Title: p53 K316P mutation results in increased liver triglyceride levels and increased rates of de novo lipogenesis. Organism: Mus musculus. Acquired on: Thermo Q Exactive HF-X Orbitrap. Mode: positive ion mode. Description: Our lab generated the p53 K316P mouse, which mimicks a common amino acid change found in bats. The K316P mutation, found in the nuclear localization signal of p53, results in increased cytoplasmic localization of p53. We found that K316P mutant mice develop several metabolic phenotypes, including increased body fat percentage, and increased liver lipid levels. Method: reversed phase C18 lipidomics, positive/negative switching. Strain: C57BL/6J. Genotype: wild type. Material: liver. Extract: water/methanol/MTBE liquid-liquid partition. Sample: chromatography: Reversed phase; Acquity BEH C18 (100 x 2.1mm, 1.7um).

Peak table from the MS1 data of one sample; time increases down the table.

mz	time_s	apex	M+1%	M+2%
1496.0648	557	1.0e7	98	-
635.5041	557	9.2e6	-	-
1558.0864	557	8.0e6	-	-
636.5072	557	6.5e6	-	-
337.2734	557	4.2e6	-	-
1649.0636	557	2.2e6	-	-
1502.0215	558	1.5e7	82	59
810.5275	558	1.0e7	60	-
816.5499	558	8.0e6	-	-
822.5982	558	6.3e6	-	-
1542.0381	558	4.3e6	-	-
820.5829	560	9.5e6	62	-
855.5704	560	3.9e6	-	-
240.2319	560	2.6e6	-	-
1091.7643	560	2.5e6	-	-
719.4629	560	2.4e6	-	-
1591.1484	561	3.5e7	32	-
1601.1430	561	1.0e7	86	-
339.2893	561	6.0e6	-	-
1544.0696	562	1.5e7	-	-
1501.1060	562	7.1e6	-	-
812.5303	563	5.0e6	-	-
807.9957	565	6.3e6	-	-
800.6734	565	5.9e6	-	-
1553.1248	566	1.1e7	-	-
719.5693	566	5.2e6	-	-
218.6766	567	1.4e7	-	-
201.7666	567	4.3e6	-	-
1636.6257	570	2.1e7	-	-
1623.6185	570	1.3e7	248	-
1652.6019	570	1.2e7	103	-
218.6806	570	6.4e6	-	-
1634.1157	571	2.6e7	110	76
780.5521	571	2.5e7	49	-
870.5404	571	1.4e7	-	-
1660.1292	571	1.2e7	106	82
1640.5978	571	7.3e6	-	-
1690.1805	572	2.2e7	86	-
752.5216	572	1.8e7	46	-
611.5029	572	1.3e7	-	-
